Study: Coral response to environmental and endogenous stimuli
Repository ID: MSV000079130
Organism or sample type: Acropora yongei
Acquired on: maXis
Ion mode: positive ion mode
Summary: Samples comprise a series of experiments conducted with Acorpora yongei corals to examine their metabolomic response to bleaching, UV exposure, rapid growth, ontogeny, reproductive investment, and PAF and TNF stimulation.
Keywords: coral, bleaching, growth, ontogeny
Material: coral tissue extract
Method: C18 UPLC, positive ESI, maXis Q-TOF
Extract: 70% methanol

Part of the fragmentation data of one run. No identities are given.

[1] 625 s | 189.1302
Ion m/z, abundance
94.067, 15
118.069, 14
118.970, 10
119.973, 11
134.097, 100
135.097, 11
136.100, 10
148.103, 15
149.119, 24
160.108, 15

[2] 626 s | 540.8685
Ion m/z, abundance
147.084, 14
158.963, 23
200.952, 100
226.955, 44
237.097, 15
285.309, 14
315.898, 13
366.949, 15
482.397, 15
539.271, 15

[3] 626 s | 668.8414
Ion m/z, abundance
226.952, 100
289.930, 15
294.940, 30
328.227, 15
362.928, 38
498.905, 19
532.876, 19
562.835, 16
601.482, 17
602.486, 16

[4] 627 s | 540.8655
Ion m/z, abundance
129.989, 15
130.987, 16
132.988, 20
197.974, 14
200.953, 100
226.952, 14
267.073, 18
269.845, 14
374.920, 15
467.313, 14

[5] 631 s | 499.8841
Ion m/z, abundance
90.977, 7
158.962, 100
172.109, 7
226.951, 66
227.954, 17
294.935, 7
363.180, 8
496.568, 11
497.570, 10
498.220, 8

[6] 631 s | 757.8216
Ion m/z, abundance
158.959, 46
226.949, 100
226.991, 16
362.926, 26
420.886, 27
430.907, 20
472.916, 28
488.851, 19
494.574, 17
740.841, 16

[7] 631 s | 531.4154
Ion m/z, abundance
144.930, 39
158.960, 38
195.092, 40
200.951, 49
216.925, 39
226.953, 100
256.299, 41
289.103, 42
475.340, 40
529.379, 42

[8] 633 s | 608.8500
Ion m/z, abundance
158.961, 33
200.953, 100
226.951, 57
227.153, 15
336.925, 27
366.896, 15
379.928, 15
463.390, 14
605.502, 16
606.437, 16

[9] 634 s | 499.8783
Ion m/z, abundance
150.130, 10
158.964, 100
161.969, 8
226.951, 99
252.870, 7
275.089, 9
298.918, 9
302.230, 8
496.572, 17
497.569, 18

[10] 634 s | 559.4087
Ion m/z, abundance
150.133, 52
158.962, 45
216.925, 100
218.074, 46
226.947, 93
294.941, 41
297.132, 49
362.920, 53
413.197, 41
557.432, 46

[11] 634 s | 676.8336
Ion m/z, abundance
200.952, 52
226.950, 58
243.945, 25
265.960, 54
336.669, 27
336.926, 100
401.935, 28
404.915, 42
430.909, 22
472.899, 51

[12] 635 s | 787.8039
Ion m/z, abundance
158.963, 17
226.950, 100
362.926, 32
378.917, 24
379.917, 18
430.912, 31
502.853, 16
517.910, 16
600.866, 16
771.436, 20

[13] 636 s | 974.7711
Ion m/z, abundance
158.959, 38
226.949, 90
294.933, 35
362.926, 60
430.912, 100
494.576, 28
498.899, 88
566.887, 78
634.880, 42
702.870, 28

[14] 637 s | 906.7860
Ion m/z, abundance
226.948, 96
284.913, 14
294.940, 14
362.925, 90
430.909, 100
431.916, 20
498.902, 55
566.887, 39
634.869, 31
702.862, 18

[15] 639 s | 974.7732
Ion m/z, abundance
226.949, 84
255.927, 13
362.923, 23
399.142, 12
430.913, 100
495.566, 12
498.899, 31
566.881, 40
634.873, 46
702.866, 20

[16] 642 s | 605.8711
Ion m/z, abundance
129.985, 17
200.954, 100
226.949, 61
236.135, 17
240.248, 16
261.225, 15
265.964, 32
336.913, 23
337.949, 20
603.482, 20

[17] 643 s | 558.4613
Ion m/z, abundance
151.115, 44
158.963, 94
162.939, 62
216.922, 100
218.919, 40
226.955, 97
286.991, 42
298.923, 42
409.203, 42
491.402, 56

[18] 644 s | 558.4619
Ion m/z, abundance
129.985, 47
149.014, 46
158.963, 47
200.952, 50
218.916, 61
226.951, 100
247.142, 45
294.938, 41
325.021, 45
352.196, 43

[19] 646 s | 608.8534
Ion m/z, abundance
200.953, 100
226.954, 43
264.949, 27
267.953, 22
268.939, 28
295.285, 30
336.928, 78
401.936, 22
404.909, 58
605.519, 21

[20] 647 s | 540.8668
Ion m/z, abundance
129.985, 12
135.005, 12
158.965, 20
198.956, 17
200.950, 100
226.951, 36
265.957, 15
294.929, 12
311.921, 11
448.087, 13

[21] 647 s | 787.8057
Ion m/z, abundance
191.050, 20
226.950, 100
336.923, 32
362.932, 25
379.914, 30
379.925, 39
446.889, 25
447.905, 41
449.934, 21
498.911, 23

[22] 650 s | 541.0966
Ion m/z, abundance
123.039, 17
132.983, 15
135.009, 17
158.964, 13
175.951, 14
192.903, 15
200.952, 100
226.952, 16
265.961, 14
336.924, 16

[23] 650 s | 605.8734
Ion m/z, abundance
128.963, 13
129.997, 18
158.963, 14
179.096, 14
200.953, 100
226.957, 23
265.963, 33
336.926, 26
603.413, 18
603.468, 13

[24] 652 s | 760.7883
Ion m/z, abundance
226.951, 100
336.931, 30
352.895, 55
353.911, 26
362.937, 23
404.922, 29
420.890, 28
430.912, 26
489.888, 30
494.561, 34

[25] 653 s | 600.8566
Ion m/z, abundance
90.976, 13
158.964, 20
200.948, 17
226.951, 100
294.940, 14
298.923, 17
327.238, 12
362.928, 38
377.204, 12
401.246, 12

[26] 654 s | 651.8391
Ion m/z, abundance
129.984, 26
158.967, 49
175.957, 17
218.913, 17
226.952, 100
228.958, 19
242.924, 35
243.943, 42
265.964, 17
362.934, 23

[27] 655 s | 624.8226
Ion m/z, abundance
158.962, 49
200.951, 28
216.924, 34
218.915, 25
226.950, 100
243.945, 31
244.141, 19
336.936, 32
420.895, 23
524.864, 20

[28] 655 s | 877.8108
Ion m/z, abundance
158.966, 47
226.955, 100
265.958, 25
362.932, 35
401.932, 25
404.910, 27
469.944, 35
540.883, 23
540.898, 21
540.911, 30

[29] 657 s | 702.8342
Ion m/z, abundance
158.964, 12
226.950, 100
227.008, 4
294.934, 10
362.923, 14
363.921, 5
430.908, 17

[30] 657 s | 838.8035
Ion m/z, abundance
158.958, 13
226.951, 59
227.954, 14
294.939, 14
362.923, 61
363.928, 9
430.911, 100
431.914, 22
432.910, 11
498.900, 19

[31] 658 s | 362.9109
Ion m/z, abundance
90.977, 11
108.086, 13
148.105, 17
158.963, 100
212.053, 12
226.949, 22
227.030, 13
230.056, 29
233.058, 17
276.190, 17

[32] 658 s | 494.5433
Ion m/z, abundance
211.832, 73
217.918, 76
263.121, 75
270.318, 100
301.995, 71
360.164, 70
376.105, 77
435.180, 68
437.259, 86
492.282, 63

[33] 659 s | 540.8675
Ion m/z, abundance
129.987, 31
135.001, 15
158.962, 25
160.962, 16
177.096, 15
198.979, 17
200.950, 100
226.950, 29
265.960, 30
504.817, 18

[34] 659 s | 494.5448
Ion m/z, abundance
158.963, 38
181.072, 19
226.949, 100
229.206, 23
242.296, 24
270.312, 27
289.903, 20
371.074, 23
434.213, 21
492.131, 21

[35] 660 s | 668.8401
Ion m/z, abundance
226.951, 100
227.959, 15
294.935, 17
327.208, 16
362.929, 24
363.920, 20
430.910, 33
464.864, 15
498.896, 21
566.887, 20

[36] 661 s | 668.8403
Ion m/z, abundance
90.977, 25
158.963, 44
226.947, 100
362.925, 48
394.900, 33
430.910, 46
469.070, 26
498.906, 31
566.886, 23
601.863, 27

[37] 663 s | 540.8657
Ion m/z, abundance
95.087, 15
117.028, 14
158.963, 18
200.952, 100
226.955, 24
239.965, 12
265.956, 32
266.967, 14
271.290, 12
298.924, 12

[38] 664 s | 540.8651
Ion m/z, abundance
129.984, 18
197.974, 17
200.951, 100
226.949, 32
243.940, 18
249.168, 18
265.960, 17
298.918, 17
312.153, 17
366.884, 19

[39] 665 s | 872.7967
Ion m/z, abundance
158.965, 14
226.949, 100
362.929, 16
430.913, 24
498.895, 17
598.873, 14
634.876, 17
666.858, 18
806.741, 14
838.831, 17

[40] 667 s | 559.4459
Ion m/z, abundance
158.964, 83
200.948, 57
201.963, 33
216.924, 55
226.952, 100
244.928, 34
298.179, 28
343.189, 31
352.879, 31
557.459, 43

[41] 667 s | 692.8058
Ion m/z, abundance
200.955, 22
216.923, 28
226.950, 100
298.919, 31
336.929, 27
354.898, 30
362.919, 33
559.500, 22
560.466, 34
690.540, 27

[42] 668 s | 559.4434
Ion m/z, abundance
158.965, 19
195.097, 18
197.081, 20
200.950, 28
202.958, 20
216.917, 18
218.920, 31
226.952, 100
284.918, 16
557.340, 17

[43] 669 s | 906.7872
Ion m/z, abundance
226.951, 55
294.939, 12
362.927, 38
430.915, 100
431.904, 9
498.905, 38
499.911, 11
566.894, 40
634.878, 21
770.838, 9

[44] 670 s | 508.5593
Ion m/z, abundance
158.968, 59
170.961, 55
226.952, 100
236.129, 74
237.149, 70
239.964, 59
297.195, 61
393.298, 50
447.264, 59
461.369, 46

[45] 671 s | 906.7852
Ion m/z, abundance
158.966, 11
226.952, 64
294.937, 17
362.929, 51
430.916, 100
431.925, 10
498.897, 57
566.892, 26
567.902, 10
634.868, 15

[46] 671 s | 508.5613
Ion m/z, abundance
129.985, 71
158.966, 79
200.952, 64
226.950, 100
237.102, 67
243.277, 67
246.004, 68
327.170, 74
420.863, 64
467.394, 76

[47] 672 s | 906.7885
Ion m/z, abundance
226.951, 39
294.938, 11
362.930, 35
430.915, 100
431.911, 20
498.899, 48
499.902, 15
566.887, 28
567.885, 12
838.860, 11

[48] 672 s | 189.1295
Ion m/z, abundance
134.097, 100
135.102, 23
145.088, 14
146.097, 15
148.089, 9
148.112, 19
149.120, 30
161.112, 10
171.148, 9
174.122, 9

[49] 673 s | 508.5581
Ion m/z, abundance
106.951, 47
158.965, 51
194.116, 63
200.963, 53
224.212, 65
226.952, 100
244.940, 59
307.139, 47
310.917, 58
336.197, 48

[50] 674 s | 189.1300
Ion m/z, abundance
121.076, 12
134.096, 100
135.099, 16
136.102, 12
149.119, 41
150.116, 14
150.138, 14
159.095, 23
173.104, 14
174.123, 25

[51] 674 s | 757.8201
Ion m/z, abundance
216.929, 21
226.954, 100
362.923, 38
430.912, 23
469.935, 20
488.877, 38
556.861, 25
566.886, 19
608.885, 21
662.851, 18

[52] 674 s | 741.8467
Ion m/z, abundance
129.990, 26
158.962, 35
200.953, 41
226.950, 100
265.962, 45
333.956, 31
336.931, 54
362.928, 40
402.934, 23
404.914, 23

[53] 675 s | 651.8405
Ion m/z, abundance
106.955, 22
158.966, 25
174.942, 32
226.954, 100
227.947, 25
242.929, 27
242.961, 20
265.956, 35
298.280, 21
336.927, 22

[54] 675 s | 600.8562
Ion m/z, abundance
107.965, 13
158.966, 25
200.955, 20
226.954, 100
228.955, 13
362.925, 21
403.315, 13
430.916, 24
498.909, 30
543.456, 13

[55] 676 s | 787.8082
Ion m/z, abundance
158.967, 35
226.950, 100
294.935, 25
336.933, 25
362.929, 31
430.920, 30
475.366, 20
498.902, 25
514.891, 21
566.880, 22

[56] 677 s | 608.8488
Ion m/z, abundance
158.963, 24
200.952, 65
207.138, 20
226.952, 23
265.965, 24
336.928, 100
338.947, 18
404.917, 37
430.909, 30
472.912, 37

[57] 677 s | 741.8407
Ion m/z, abundance
129.989, 23
158.962, 27
200.949, 50
226.950, 77
265.960, 90
333.949, 27
336.928, 100
362.926, 35
401.943, 36
404.910, 24

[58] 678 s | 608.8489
Ion m/z, abundance
200.949, 72
217.186, 23
226.950, 69
265.957, 35
266.957, 28
267.096, 21
336.926, 100
404.911, 51
430.906, 21
472.897, 29

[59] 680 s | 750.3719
Ion m/z, abundance
226.948, 18
266.973, 12
430.916, 23
434.929, 12
449.898, 12
707.917, 11
709.372, 100
710.374, 25
711.375, 57
712.374, 33

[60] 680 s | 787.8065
Ion m/z, abundance
226.949, 100
294.936, 26
362.927, 35
430.911, 41
472.895, 18
498.898, 14
582.870, 14
605.867, 16
634.883, 16
731.504, 15

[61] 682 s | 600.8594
Ion m/z, abundance
158.965, 38
200.949, 20
210.113, 12
222.178, 11
226.951, 100
362.918, 33
411.237, 13
430.919, 37
498.898, 21
566.893, 13

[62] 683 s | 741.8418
Ion m/z, abundance
200.953, 72
226.949, 90
265.963, 95
294.941, 35
336.926, 100
362.917, 36
385.188, 25
401.931, 32
404.916, 49
447.898, 30

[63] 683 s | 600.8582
Ion m/z, abundance
158.962, 58
226.951, 100
294.942, 21
362.925, 41
363.962, 18
430.912, 40
431.903, 27
489.816, 17
498.895, 27
573.846, 19

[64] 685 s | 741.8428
Ion m/z, abundance
129.985, 35
158.965, 20
200.949, 46
226.951, 100
265.962, 50
336.925, 55
362.932, 28
401.936, 20
404.922, 41
430.922, 43

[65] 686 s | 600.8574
Ion m/z, abundance
158.965, 63
191.032, 11
191.068, 12
226.950, 100
227.952, 12
243.942, 12
294.937, 26
363.927, 13
427.150, 13
566.844, 13

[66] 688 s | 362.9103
Ion m/z, abundance
90.979, 30
91.981, 16
158.964, 100
226.956, 32
230.058, 41
232.059, 18
233.056, 16
240.049, 30
241.063, 15
243.055, 19

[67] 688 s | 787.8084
Ion m/z, abundance
158.965, 53
181.150, 23
198.960, 22
226.950, 100
265.961, 34
310.919, 21
362.933, 33
430.916, 54
435.893, 23
598.859, 23

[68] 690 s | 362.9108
Ion m/z, abundance
90.978, 36
158.963, 100
214.164, 16
226.953, 23
230.058, 27
232.054, 17
240.056, 18
242.060, 19
315.142, 11
361.131, 16

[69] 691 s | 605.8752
Ion m/z, abundance
129.988, 37
197.972, 19
200.953, 100
226.950, 94
243.941, 19
265.962, 35
274.070, 18
276.927, 19
336.918, 32
434.889, 18

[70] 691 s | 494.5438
Ion m/z, abundance
109.102, 27
158.962, 100
219.103, 34
226.948, 65
256.258, 30
379.288, 38
407.197, 37
424.350, 25
491.041, 27
492.104, 28

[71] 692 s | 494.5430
Ion m/z, abundance
162.941, 79
216.920, 72
226.947, 87
233.107, 76
269.200, 92
392.224, 100
435.273, 87
476.750, 77
492.301, 75
492.363, 75

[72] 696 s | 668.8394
Ion m/z, abundance
198.926, 15
226.951, 100
268.942, 15
326.902, 15
362.926, 35
430.915, 62
434.887, 14
498.901, 24
566.900, 22
638.856, 15

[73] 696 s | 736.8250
Ion m/z, abundance
226.952, 100
227.959, 15
362.924, 53
381.308, 14
430.917, 51
431.036, 18
566.883, 25
600.271, 15
634.874, 22
702.851, 28

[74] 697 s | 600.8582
Ion m/z, abundance
153.862, 12
158.965, 38
201.088, 10
226.952, 100
265.954, 11
305.263, 11
354.237, 12
362.925, 21
371.198, 11
430.907, 13

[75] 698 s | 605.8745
Ion m/z, abundance
129.989, 32
158.963, 40
197.980, 38
200.952, 100
226.952, 76
265.963, 52
266.969, 25
268.940, 21
304.968, 20
336.931, 27

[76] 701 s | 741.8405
Ion m/z, abundance
197.974, 26
200.952, 54
226.951, 91
265.959, 31
294.942, 23
336.927, 100
362.929, 26
401.938, 24
472.910, 29
514.904, 17

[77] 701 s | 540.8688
Ion m/z, abundance
129.988, 16
134.997, 16
158.962, 28
200.953, 100
226.952, 44
265.968, 27
266.950, 17
268.970, 20
270.941, 17
336.924, 25

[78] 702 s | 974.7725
Ion m/z, abundance
226.951, 56
362.925, 34
430.917, 100
498.905, 47
566.893, 52
567.908, 18
634.883, 39
702.879, 23
704.867, 18
770.844, 16

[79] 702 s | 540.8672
Ion m/z, abundance
129.984, 27
173.078, 18
175.037, 17
197.973, 15
200.952, 100
226.951, 30
271.997, 18
293.147, 17
301.078, 14
353.206, 16

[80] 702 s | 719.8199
Ion m/z, abundance
158.969, 20
184.072, 15
200.952, 22
226.952, 100
242.925, 25
265.962, 25
294.942, 34
362.927, 29
379.970, 15
430.915, 20

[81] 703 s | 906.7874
Ion m/z, abundance
158.962, 26
226.953, 81
362.927, 68
430.917, 100
431.928, 12
498.908, 47
537.917, 16
566.893, 53
634.874, 10
702.865, 10

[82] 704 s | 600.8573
Ion m/z, abundance
158.963, 28
190.024, 10
200.954, 10
226.952, 100
226.993, 13
227.963, 12
362.938, 28
397.132, 13
498.931, 12
584.488, 13

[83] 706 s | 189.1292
Ion m/z, abundance
132.084, 13
133.075, 18
134.096, 100
144.075, 12
148.107, 33
149.118, 55
150.121, 13
159.091, 12
160.113, 13
174.117, 17

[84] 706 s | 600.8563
Ion m/z, abundance
191.026, 12
221.035, 12
226.948, 100
226.998, 17
227.950, 28
265.955, 12
300.918, 12
362.923, 61
363.925, 13
430.913, 51

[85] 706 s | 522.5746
Ion m/z, abundance
158.959, 70
183.963, 49
226.947, 100
249.182, 65
252.979, 68
272.295, 48
385.171, 60
388.947, 59
412.982, 57
520.568, 60

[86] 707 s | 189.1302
Ion m/z, abundance
119.078, 12
134.096, 100
146.085, 15
148.118, 18
149.120, 36
150.122, 10
157.095, 14
160.110, 11
172.110, 10
174.131, 13

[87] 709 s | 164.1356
Ion m/z, abundance
91.071, 8
95.058, 8
106.067, 12
107.072, 12
120.083, 14
121.086, 17
134.096, 74
135.105, 100
148.113, 14
149.120, 17

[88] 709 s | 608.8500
Ion m/z, abundance
129.988, 22
135.009, 23
158.965, 19
200.951, 100
226.949, 31
227.958, 14
239.964, 18
270.984, 24
336.929, 14
362.927, 16

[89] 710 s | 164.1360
Ion m/z, abundance
106.065, 8
120.081, 22
121.087, 33
133.082, 10
134.097, 97
134.940, 10
135.104, 100
136.110, 10
148.112, 13
149.121, 31

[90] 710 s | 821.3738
Ion m/z, abundance
158.961, 9
226.950, 13
306.120, 8
311.921, 7
430.913, 15
472.898, 11
551.919, 7
685.437, 100
686.440, 49
687.452, 12

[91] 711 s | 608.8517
Ion m/z, abundance
129.987, 15
135.001, 22
158.967, 27
198.961, 17
200.954, 100
201.012, 14
226.953, 36
265.960, 45
270.981, 16
353.958, 14

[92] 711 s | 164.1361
Ion m/z, abundance
105.052, 7
107.071, 9
118.075, 7
120.085, 28
121.090, 13
134.098, 62
135.104, 100
136.108, 21
148.113, 13
149.119, 24

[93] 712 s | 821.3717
Ion m/z, abundance
158.966, 17
226.954, 43
430.915, 11
436.894, 10
540.892, 13
598.853, 11
669.090, 10
685.438, 100
686.435, 43
687.444, 28

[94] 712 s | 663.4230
Ion m/z, abundance
226.948, 37
287.078, 12
362.923, 23
439.202, 16
495.270, 48
496.259, 34
551.328, 62
552.333, 42
607.395, 100
608.398, 20

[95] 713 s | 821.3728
Ion m/z, abundance
90.981, 12
226.950, 43
327.222, 12
362.923, 19
469.929, 28
515.881, 11
566.885, 13
685.433, 100
686.438, 32
687.440, 24

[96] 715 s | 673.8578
Ion m/z, abundance
129.986, 30
200.950, 100
226.951, 85
229.049, 16
265.910, 15
265.958, 32
318.900, 17
336.925, 41
404.901, 16
472.899, 21

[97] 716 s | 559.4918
Ion m/z, abundance
140.935, 26
158.935, 65
200.917, 26
216.887, 100
218.878, 28
226.915, 41
330.149, 25
460.299, 27
541.375, 26
557.414, 25

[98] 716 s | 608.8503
Ion m/z, abundance
200.916, 67
223.054, 17
226.911, 85
265.916, 45
268.898, 18
336.867, 100
362.862, 23
404.843, 35
404.875, 25
472.816, 24

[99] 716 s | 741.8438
Ion m/z, abundance
158.938, 27
200.918, 43
226.912, 100
265.916, 49
336.873, 35
401.869, 24
404.841, 34
430.833, 29
469.832, 23
472.807, 23

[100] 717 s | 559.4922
Ion m/z, abundance
158.918, 100
216.856, 27
217.882, 30
218.856, 25
226.887, 46
237.044, 28
244.858, 27
271.834, 39
501.293, 26
547.184, 35

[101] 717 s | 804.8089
Ion m/z, abundance
158.920, 39
226.888, 100
294.862, 24
324.974, 23
362.820, 65
430.792, 91
498.765, 21
634.700, 24
702.656, 30
770.607, 24

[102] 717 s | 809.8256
Ion m/z, abundance
129.950, 16
150.084, 100
226.885, 64
336.830, 34
362.826, 21
379.806, 17
401.824, 20
430.789, 33
469.786, 31
498.764, 26

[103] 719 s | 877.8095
Ion m/z, abundance
158.938, 16
211.097, 18
217.069, 26
226.911, 100
401.869, 26
404.843, 36
430.846, 37
469.843, 29
472.822, 22
540.790, 23

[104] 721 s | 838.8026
Ion m/z, abundance
158.963, 11
226.951, 79
294.937, 29
362.928, 94
430.912, 100
431.913, 24
498.904, 43
566.901, 24
634.875, 14
702.893, 10

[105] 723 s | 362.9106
Ion m/z, abundance
90.930, 22
90.979, 43
158.962, 100
176.971, 21
226.949, 66
230.056, 40
232.060, 32
240.057, 23
242.059, 30
361.253, 22

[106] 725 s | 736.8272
Ion m/z, abundance
158.964, 31
226.950, 100
227.953, 28
336.930, 23
362.927, 62
365.212, 22
430.911, 78
498.896, 31
566.884, 31
634.871, 46

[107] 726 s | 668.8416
Ion m/z, abundance
158.963, 58
226.951, 100
294.940, 26
336.935, 15
362.926, 25
363.930, 14
430.911, 75
498.894, 30
566.893, 36
624.846, 15

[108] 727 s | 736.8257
Ion m/z, abundance
145.101, 18
226.951, 100
227.952, 18
290.167, 19
294.937, 24
362.924, 42
430.907, 72
431.005, 21
498.899, 42
566.883, 38

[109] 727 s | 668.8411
Ion m/z, abundance
158.964, 28
226.950, 100
266.967, 14
362.922, 34
404.908, 14
430.912, 61
498.901, 27
566.895, 29
570.993, 15
634.877, 38

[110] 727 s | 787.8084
Ion m/z, abundance
158.963, 52
226.951, 100
242.924, 27
265.962, 26
294.938, 28
362.923, 35
378.905, 26
430.915, 26
446.881, 22
447.911, 35

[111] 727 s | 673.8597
Ion m/z, abundance
158.968, 45
200.953, 100
226.949, 63
243.940, 19
265.961, 73
336.931, 57
337.921, 29
430.907, 25
430.931, 20
431.046, 30

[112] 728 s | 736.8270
Ion m/z, abundance
158.962, 26
226.951, 100
352.915, 23
362.924, 41
430.916, 38
472.884, 21
498.894, 33
566.883, 25
634.871, 18
702.862, 20

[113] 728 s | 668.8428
Ion m/z, abundance
158.964, 14
226.950, 100
242.919, 16
294.941, 21
362.928, 59
430.914, 57
498.900, 35
566.880, 20
570.869, 23
634.861, 14

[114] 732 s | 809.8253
Ion m/z, abundance
150.127, 32
158.962, 35
200.951, 32
226.951, 100
265.959, 36
336.931, 58
401.941, 44
430.911, 28
472.915, 34
498.903, 29

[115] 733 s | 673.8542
Ion m/z, abundance
129.987, 34
158.963, 37
200.953, 75
226.949, 49
249.187, 22
265.962, 100
292.160, 24
332.901, 22
336.930, 36
369.882, 21

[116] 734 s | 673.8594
Ion m/z, abundance
90.975, 18
158.959, 23
197.979, 20
200.950, 71
226.950, 100
265.961, 71
336.931, 29
362.923, 38
401.934, 18
430.911, 24

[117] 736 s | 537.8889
Ion m/z, abundance
67.931, 21
129.986, 25
132.987, 27
158.964, 22
197.974, 52
200.951, 100
226.949, 23
265.959, 26
298.905, 39
535.323, 29

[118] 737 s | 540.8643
Ion m/z, abundance
129.984, 22
130.959, 15
134.997, 19
147.996, 15
158.963, 33
200.951, 100
203.066, 15
226.946, 20
267.022, 22
539.283, 17
